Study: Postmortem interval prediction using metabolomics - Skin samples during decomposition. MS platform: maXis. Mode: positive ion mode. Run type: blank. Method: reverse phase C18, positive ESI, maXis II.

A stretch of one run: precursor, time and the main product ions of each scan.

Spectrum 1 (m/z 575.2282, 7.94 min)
'218.0417','6'  '243.1053','5'  '261.1035','47'  '262.1122','11'  '326.0998','8'  '337.0978','71'  '338.1082','16'  '340.2097','5'  '365.0792','12'  '365.1374','100'  '366.1392','15'  '367.1551','5'  '367.1950','6'  '573.5099','7'

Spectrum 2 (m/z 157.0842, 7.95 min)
'156.1003','13'  '156.8407','4'  '157.0533','16'  '157.0840','100'

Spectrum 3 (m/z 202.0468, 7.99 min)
'153.9542','100'

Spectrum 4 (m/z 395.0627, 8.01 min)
'80.9489','26'  '244.9958','10'  '271.1497','14'  '324.2034','19'  '337.1064','100'  '338.0741','16'  '338.1154','10'  '338.1620','4'  '353.3004','13'  '354.3119','21'  '375.2347','24'  '377.3284','20'

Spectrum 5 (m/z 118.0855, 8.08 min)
'108.9845','4'  '118.0854','100'

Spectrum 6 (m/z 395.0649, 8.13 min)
'180.0559','12'  '242.8379','19'  '277.0806','14'  '336.9416','15'  '337.0291','18'  '337.0639','28'  '337.1070','100'  '338.1149','7'  '353.2900','21'  '354.3028','5'  '391.0398','7'  '393.1662','18'  '393.2224','15'  '393.2690','4'

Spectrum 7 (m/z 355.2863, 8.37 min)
'129.0598','9'  '168.2101','7'  '297.3145','13'  '299.2706','24'  '313.2787','26'  '322.1418','16'  '331.2183','15'  '331.2858','20'  '331.3053','39'  '332.3102','16'  '338.3471','11'  '353.2848','14'  '355.2856','100'

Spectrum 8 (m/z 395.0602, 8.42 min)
'131.0907','14'  '133.0936','14'  '145.0990','12'  '149.0562','17'  '195.1239','8'  '215.1819','13'  '246.2248','9'  '293.0606','15'  '331.3263','10'  '332.7334','9'  '337.1050','100'  '338.8915','9'  '372.2021','17'  '377.3096','9'

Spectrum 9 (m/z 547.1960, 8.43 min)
'185.0372','5'  '193.0191','7'  '233.0289','5'  '233.0827','14'  '261.0993','7'  '267.1448','10'  '305.1411','11'  '334.0635','6'  '336.9822','6'  '337.1012','100'  '337.9116','10'  '338.1073','32'  '365.1272','18'  '545.3901','10'

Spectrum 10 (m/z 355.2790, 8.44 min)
'297.2989','7'  '331.2962','6'  '332.6678','3'  '333.3000','14'  '339.2534','13'  '353.2298','5'  '355.2780','100'

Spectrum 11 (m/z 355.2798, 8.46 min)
'185.0664','34'  '222.0501','100'  '240.0410','39'  '312.9285','14'  '313.2155','26'  '331.2950','35'  '353.0670','40'

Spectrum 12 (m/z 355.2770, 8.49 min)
'122.9734','17'  '231.1302','7'  '237.0960','14'  '243.0806','11'  '295.2925','15'  '313.2854','15'  '331.2966','35'  '353.2309','5'  '353.2614','16'  '355.2780','100'

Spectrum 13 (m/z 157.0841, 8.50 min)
'86.6689','10'  '139.1208','3'  '157.0832','100'

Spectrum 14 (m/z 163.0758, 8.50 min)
'105.0319','29'  '163.0737','100'

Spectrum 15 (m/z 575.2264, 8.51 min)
'261.1038','44'  '262.1129','10'  '283.9562','8'  '305.9864','5'  '337.0990','45'  '338.0801','17'  '365.1398','100'  '366.0283','6'  '366.1335','25'  '367.1468','8'  '369.2234','5'  '417.2724','8'  '437.1951','8'  '573.4557','6'

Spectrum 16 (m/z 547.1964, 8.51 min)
'150.0533','5'  '203.0708','4'  '217.0828','2'  '233.0756','6'  '234.0443','4'  '261.0882','3'  '261.1140','6'  '337.0319','3'  '337.1003','100'  '338.1080','14'  '365.1324','5'  '397.2510','3'  '435.2887','3'  '447.2166','3'

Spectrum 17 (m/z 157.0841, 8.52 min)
'139.1123','8'  '157.0818','100'

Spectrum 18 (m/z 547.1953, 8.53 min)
'124.0828','6'  '193.0164','9'  '233.0189','6'  '233.0355','5'  '233.0826','14'  '235.0884','6'  '305.1174','8'  '323.1468','8'  '337.0327','9'  '337.1017','100'  '338.0968','24'  '350.2791','7'  '487.7531','8'  '544.3777','6'

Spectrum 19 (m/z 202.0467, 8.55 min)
'162.9018','12'  '179.9903','7'  '202.0481','100'

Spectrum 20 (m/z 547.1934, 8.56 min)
'193.0096','8'  '211.0205','5'  '233.0466','4'  '233.0760','29'  '243.9301','5'  '305.1345','8'  '335.2005','5'  '337.0235','8'  '337.1035','100'  '338.0386','7'  '338.0984','25'  '378.1319','5'  '545.3534','4'  '545.6653','5'

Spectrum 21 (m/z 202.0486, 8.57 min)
'97.0966','11'  '162.0352','15'  '184.1347','13'  '202.0505','100'

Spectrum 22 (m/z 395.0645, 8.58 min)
'80.9453','14'  '111.0882','10'  '145.1051','14'  '196.1240','14'  '245.1546','10'  '335.1087','4'  '337.0481','12'  '337.1040','100'  '338.0637','15'  '338.1075','18'  '377.3104','8'  '393.1962','16'  '393.2603','10'  '393.2813','10'

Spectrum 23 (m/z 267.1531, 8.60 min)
'99.0626','10'  '197.1209','12'  '209.1683','11'  '228.2390','7'  '249.1323','3'  '251.1847','6'  '267.1535','100'

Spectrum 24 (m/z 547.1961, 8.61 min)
'156.0879','5'  '193.0143','12'  '194.0176','4'  '233.0457','7'  '233.0756','19'  '261.1184','5'  '290.1955','6'  '298.3284','5'  '306.1430','8'  '337.1058','100'  '337.1641','5'  '338.1050','19'  '339.0861','5'  '545.3681','6'

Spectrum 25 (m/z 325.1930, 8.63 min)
'247.2380','100'  '255.0585','20'  '267.2304','74'  '289.1056','41'  '307.0653','71'  '323.1737','83'

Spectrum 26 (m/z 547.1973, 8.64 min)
'172.1265','5'  '193.0118','4'  '213.1008','3'  '233.0471','3'  '233.0863','4'  '233.1203','4'  '247.1356','4'  '337.0312','5'  '337.1065','100'  '338.0998','13'  '339.1073','5'  '339.1396','4'  '429.0064','3'  '545.4791','3'

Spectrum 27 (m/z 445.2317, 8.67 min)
'179.0124','11'  '179.0607','13'  '233.0893','11'  '259.0289','9'  '315.0928','16'  '337.0944','16'  '343.1777','8'  '366.9974','7'  '389.1415','11'  '389.1674','7'  '417.3692','15'  '443.3375','22'  '443.4313','7'  '445.2309','100'

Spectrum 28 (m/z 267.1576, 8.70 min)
'167.1153','100'  '181.0845','80'  '227.2056','82'  '228.0539','36'

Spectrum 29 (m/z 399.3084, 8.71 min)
'161.0604','13'  '235.1194','9'  '292.2663','7'  '337.0545','11'  '337.1032','18'  '354.9853','3'  '392.2045','11'  '397.3447','14'  '397.3932','15'  '399.3045','100'

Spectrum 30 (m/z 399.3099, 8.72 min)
'95.0308','7'  '163.0603','10'  '229.0460','7'  '282.2793','6'  '286.9958','6'  '296.2875','5'  '311.2116','6'  '334.9384','6'  '337.1016','10'  '338.1262','7'  '339.1831','11'  '379.2409','6'  '397.2358','8'  '399.3113','100'

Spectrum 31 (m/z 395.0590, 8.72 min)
'195.1178','10'  '229.0188','13'  '295.1966','11'  '337.0381','11'  '337.1090','100'  '338.0748','14'  '338.1143','25'  '339.0989','19'  '339.1682','11'  '354.3727','10'  '355.0529','9'  '378.3173','12'  '393.3062','12'

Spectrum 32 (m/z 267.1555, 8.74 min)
'99.1196','76'  '156.1380','91'  '167.0355','79'  '196.9699','21'  '207.1414','79'  '228.0414','74'  '231.0205','43'  '247.1581','98'  '250.1396','100'

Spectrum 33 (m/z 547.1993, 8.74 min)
'120.9933','10'  '233.0836','71'  '269.0298','21'  '300.9112','12'  '307.1820','21'  '337.1125','100'  '338.1093','56'  '353.1095','11'  '365.1313','14'  '381.0009','11'  '473.1845','10'  '529.7535','9'  '530.3206','17'  '545.0139','9'

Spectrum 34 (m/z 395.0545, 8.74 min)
'82.9477','26'  '195.1264','7'  '279.1367','13'  '337.0342','19'  '337.1053','100'  '338.0508','11'  '338.0956','11'  '339.0866','15'  '354.9528','11'  '357.2052','11'  '367.2060','10'  '375.2584','10'  '377.3211','27'  '377.3583','16'

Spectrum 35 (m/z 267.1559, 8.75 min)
'166.0641','84'  '224.0612','70'  '228.0480','89'  '243.9146','25'  '251.2005','100'

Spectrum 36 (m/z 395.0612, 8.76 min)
'80.9508','13'  '133.0696','16'  '197.0700','10'  '205.0421','12'  '249.1063','12'  '282.1637','11'  '337.1077','100'  '338.1033','33'  '339.2247','15'  '377.3025','10'  '377.3289','11'  '378.2887','9'  '393.2219','13'  '393.3065','22'

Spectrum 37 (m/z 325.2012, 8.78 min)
'136.9972','23'  '167.9993','18'  '194.0024','14'  '217.0843','17'  '231.8440','5'  '283.2234','13'  '283.2602','11'  '283.3030','20'  '307.0761','18'  '307.1787','14'  '325.2023','100'

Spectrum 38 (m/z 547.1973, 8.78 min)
'233.0795','24'  '234.0423','8'  '268.1612','7'  '298.3675','8'  '305.1512','5'  '307.1473','5'  '336.7317','7'  '337.0258','8'  '337.0593','17'  '337.1078','100'  '338.0338','11'  '338.1081','41'  '339.1005','7'  '380.0885','6'

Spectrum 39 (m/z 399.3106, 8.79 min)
'175.1509','13'  '203.0533','14'  '337.0981','30'  '338.1132','11'  '357.1398','13'  '363.2702','12'  '377.3586','5'  '381.2567','12'  '397.2649','12'  '397.3049','10'  '399.3054','100'

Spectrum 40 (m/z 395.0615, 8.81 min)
'139.1414','15'  '141.1535','8'  '153.0956','9'  '172.0974','13'  '195.1225','27'  '336.1896','12'  '336.9963','26'  '337.0639','10'  '337.1021','100'  '338.0586','11'  '338.1096','36'  '377.2411','14'  '377.3423','14'  '393.2241','9'

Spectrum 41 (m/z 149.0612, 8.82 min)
'105.0296','100'  '105.9458','42'  '124.9620','17'

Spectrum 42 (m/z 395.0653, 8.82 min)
'156.1270','24'  '227.1438','16'  '332.1591','9'  '337.0486','30'  '337.0840','70'  '337.1070','100'  '338.0676','7'  '338.0882','6'  '338.8569','6'  '341.8109','10'  '365.1836','14'  '377.3220','23'  '393.3298','19'

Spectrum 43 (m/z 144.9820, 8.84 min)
'86.0642','6'  '98.0530','18'  '103.9511','17'  '121.9662','100'  '122.1154','5'

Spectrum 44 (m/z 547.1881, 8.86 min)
'125.1352','5'  '182.8932','6'  '233.0747','12'  '281.2209','5'  '305.1377','9'  '337.0177','5'  '337.0988','100'  '338.1127','15'  '339.0855','5'  '339.1199','4'  '343.2034','4'  '365.1331','5'  '393.2151','8'  '545.2490','4'

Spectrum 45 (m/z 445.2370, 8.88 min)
'85.8699','11'  '100.1053','14'  '157.0076','9'  '181.0703','14'  '233.0708','27'  '233.9682','10'  '235.0885','11'  '243.0944','12'  '266.0805','9'  '315.1039','19'  '371.1723','12'  '374.8307','8'  '443.3362','41'  '445.2362','100'

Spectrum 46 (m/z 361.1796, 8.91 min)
'105.0133','14'  '105.0349','18'  '162.9759','14'  '163.0002','9'  '163.0739','100'  '164.0697','18'  '167.9994','8'  '188.0814','10'  '194.9678','6'  '243.0990','6'  '319.1496','7'  '359.2226','8'

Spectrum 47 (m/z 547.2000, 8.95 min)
'124.0883','12'  '233.0675','8'  '238.8515','10'  '261.1078','9'  '270.3057','8'  '298.3413','8'  '337.0528','10'  '337.1014','100'  '338.1072','26'  '339.1118','12'  '340.1115','13'  '425.1807','11'  '528.5316','9'  '545.2906','9'

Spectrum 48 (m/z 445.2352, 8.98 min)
'101.0723','9'  '141.1599','8'  '233.0803','10'  '259.0335','9'  '315.0942','13'  '333.0633','8'  '333.1101','6'  '364.8677','9'  '384.2781','7'  '384.9638','6'  '389.1706','14'  '443.2092','9'  '443.3370','17'  '445.2321','100'

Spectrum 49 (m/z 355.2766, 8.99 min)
'222.0291','50'  '255.0464','61'  '266.2335','100'  '319.0610','53'  '319.2169','54'  '322.3096','49'  '339.0615','59'  '339.2964','59'  '353.3530','57'

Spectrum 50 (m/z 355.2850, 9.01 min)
'109.1014','100'  '150.0877','78'  '205.0616','75'  '313.1559','40'  '336.2980','77'  '337.2275','57'  '353.1716','54'  '353.3394','56'

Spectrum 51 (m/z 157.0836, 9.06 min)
'102.0900','14'  '157.0827','100'

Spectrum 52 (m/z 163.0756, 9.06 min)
'105.0262','17'  '163.0761','100'

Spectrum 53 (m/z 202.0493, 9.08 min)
'162.0444','9'  '202.0459','100'

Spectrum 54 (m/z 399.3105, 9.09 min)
'163.0717','16'  '264.1235','7'  '337.1092','13'  '399.3065','100'

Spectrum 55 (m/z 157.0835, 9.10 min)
'156.1265','4'  '157.0844','100'

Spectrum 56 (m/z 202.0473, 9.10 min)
'116.0503','12'  '202.0467','100'

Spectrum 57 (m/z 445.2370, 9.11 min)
'179.0673','16'  '181.0720','12'  '197.0777','14'  '233.0747','22'  '233.1011','16'  '259.0125','13'  '272.9702','11'  '281.7632','15'  '337.0720','15'  '389.1483','10'  '389.1942','21'  '443.3168','33'  '443.3520','23'  '445.2405','100'

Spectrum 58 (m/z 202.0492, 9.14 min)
'114.0361','16'  '202.0482','100'

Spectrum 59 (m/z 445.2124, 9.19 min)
'261.0966','15'  '316.1050','24'  '319.2279','19'  '343.1611','13'  '345.1793','24'  '355.2039','35'  '389.1161','28'  '389.1581','17'  '432.1260','23'  '443.2661','7'  '443.3026','53'  '443.3369','100'

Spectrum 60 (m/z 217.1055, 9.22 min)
'175.0717','100'
